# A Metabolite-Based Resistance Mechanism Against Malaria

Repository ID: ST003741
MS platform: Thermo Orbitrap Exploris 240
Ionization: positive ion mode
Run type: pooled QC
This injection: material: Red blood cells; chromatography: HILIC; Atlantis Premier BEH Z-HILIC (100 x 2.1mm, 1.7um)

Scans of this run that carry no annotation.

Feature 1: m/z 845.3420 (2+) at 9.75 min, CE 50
[150.9214, 9]
[160.1991, 8]
[164.5902, 7]
[239.1060, 100]
[261.0886, 77]
[262.0941, 10]
[308.6143, 10]
[499.1915, 15]

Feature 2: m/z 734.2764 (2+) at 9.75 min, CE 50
[210.9763, 7]
[219.6200, 8]
[239.1064, 100]
[240.1093, 8]
[277.0531, 52]
[318.0762, 8]
[330.0023, 7]
[446.2454, 7]
[515.1507, 80]
[687.4998, 7]
[837.3465, 8]
[987.6358, 7]
[1217.9340, 7]
[1347.5712, 8]

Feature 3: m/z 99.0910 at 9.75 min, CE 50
[45.7664, 95]
[49.0196, 81]
[74.2555, 99]
[81.4286, 84]
[85.2803, 83]
[97.2788, 100]

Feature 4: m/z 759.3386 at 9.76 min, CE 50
[102.8632, 13]
[112.1168, 12]
[121.0952, 12]
[135.8904, 12]
[239.1069, 39]
[261.0852, 16]
[283.0695, 100]

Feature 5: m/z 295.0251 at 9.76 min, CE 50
[63.2505, 8]
[98.2719, 8]
[107.2735, 8]
[236.8065, 9]
[295.0252, 100]

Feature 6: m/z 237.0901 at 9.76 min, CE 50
[56.6782, 26]
[57.3706, 26]
[72.8148, 27]
[93.1380, 28]
[97.0762, 80]
[128.0948, 100]
[228.4162, 28]
[231.1040, 25]

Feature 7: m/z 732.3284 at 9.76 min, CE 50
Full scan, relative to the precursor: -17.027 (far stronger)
[93.1578, 99]
[130.4655, 91]
[139.2775, 97]
[145.0335, 90]
[547.7401, 97]
[614.3685, 100]

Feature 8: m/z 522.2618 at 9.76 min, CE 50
[94.8177, 93]
[111.8778, 95]
[230.3643, 100]

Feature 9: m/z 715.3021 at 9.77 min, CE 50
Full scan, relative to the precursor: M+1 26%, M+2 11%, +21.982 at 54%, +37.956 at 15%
[88.0756, 4]
[131.1178, 10]
[239.1059, 100]

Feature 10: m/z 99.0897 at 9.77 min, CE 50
[41.8038, 95]
[43.5079, 98]
[49.7986, 100]
[60.0760, 89]

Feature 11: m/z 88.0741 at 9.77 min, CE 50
[43.0179, 24]
[43.0543, 12]
[70.0651, 62]
[88.0756, 100]

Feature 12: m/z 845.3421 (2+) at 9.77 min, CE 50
[178.0740, 48]
[239.1063, 100]

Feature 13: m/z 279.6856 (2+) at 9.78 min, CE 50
[73.3743, 27]
[89.3074, 24]
[133.5639, 26]
[136.4182, 27]
[203.2118, 27]
[206.1525, 35]
[271.5687, 28]
[279.6868, 100]

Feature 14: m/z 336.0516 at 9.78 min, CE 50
[96.7017, 99]
[320.7695, 100]

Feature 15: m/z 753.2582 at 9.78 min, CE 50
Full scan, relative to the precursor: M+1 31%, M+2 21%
[277.0613, 100]
[515.1517, 12]

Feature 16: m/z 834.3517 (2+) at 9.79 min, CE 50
[239.1058, 100]
[411.3074, 17]
[892.3816, 20]

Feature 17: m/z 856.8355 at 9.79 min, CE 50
[102.0563, 17]
[150.0474, 18]
[261.0883, 100]
[404.2383, 20]
[619.9378, 17]
[620.0691, 21]

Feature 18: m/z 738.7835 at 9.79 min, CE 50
[157.1335, 5]
[261.0878, 100]
[262.0908, 35]
[263.0839, 14]

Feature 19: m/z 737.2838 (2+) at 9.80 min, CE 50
[261.0879, 100]

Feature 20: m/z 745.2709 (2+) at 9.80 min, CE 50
[243.0770, 22]
[261.0879, 100]
[277.0613, 44]
[392.7459, 18]
[455.4065, 20]
[852.4297, 19]

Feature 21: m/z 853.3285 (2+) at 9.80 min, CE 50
[171.4834, 38]
[191.7942, 39]
[239.1054, 100]
[277.0630, 56]
[356.3225, 41]
[596.4148, 42]
[1419.0037, 38]

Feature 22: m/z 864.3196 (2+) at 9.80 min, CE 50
[159.4057, 17]
[243.2614, 17]
[250.8176, 20]
[261.0872, 100]
[262.0910, 19]
[277.0631, 51]
[438.0220, 15]
[519.7787, 17]
[1542.9064, 21]
[1588.7885, 20]
[1610.0245, 19]

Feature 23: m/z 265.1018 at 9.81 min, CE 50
[90.5906, 7]
[114.0725, 19]
[169.1139, 8]
[247.0922, 100]

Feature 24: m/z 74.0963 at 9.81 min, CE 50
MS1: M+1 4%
[46.0651, 12]
[74.0964, 100]

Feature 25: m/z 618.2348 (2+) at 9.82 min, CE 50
[187.9296, 53]
[235.9041, 53]
[261.0880, 100]
[761.0408, 65]
[1076.1376, 58]

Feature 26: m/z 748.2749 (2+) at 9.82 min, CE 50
[205.1668, 44]
[211.6556, 28]
[261.0890, 74]
[283.0710, 100]
[298.9905, 34]
[401.4439, 30]
[642.9579, 31]
[688.7785, 33]
[1077.4017, 37]
[1322.7438, 35]

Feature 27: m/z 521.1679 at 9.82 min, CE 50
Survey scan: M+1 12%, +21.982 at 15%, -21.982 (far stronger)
[261.0881, 6]
[283.0697, 100]

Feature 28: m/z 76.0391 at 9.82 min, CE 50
[76.0393, 100]

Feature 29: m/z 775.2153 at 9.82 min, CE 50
[277.0599, 19]
[285.0021, 11]
[299.0447, 100]
[537.1324, 16]

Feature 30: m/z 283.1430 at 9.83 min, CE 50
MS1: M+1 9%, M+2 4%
[115.1567, 24]
[239.1067, 36]
[240.1087, 84]
[241.1051, 100]
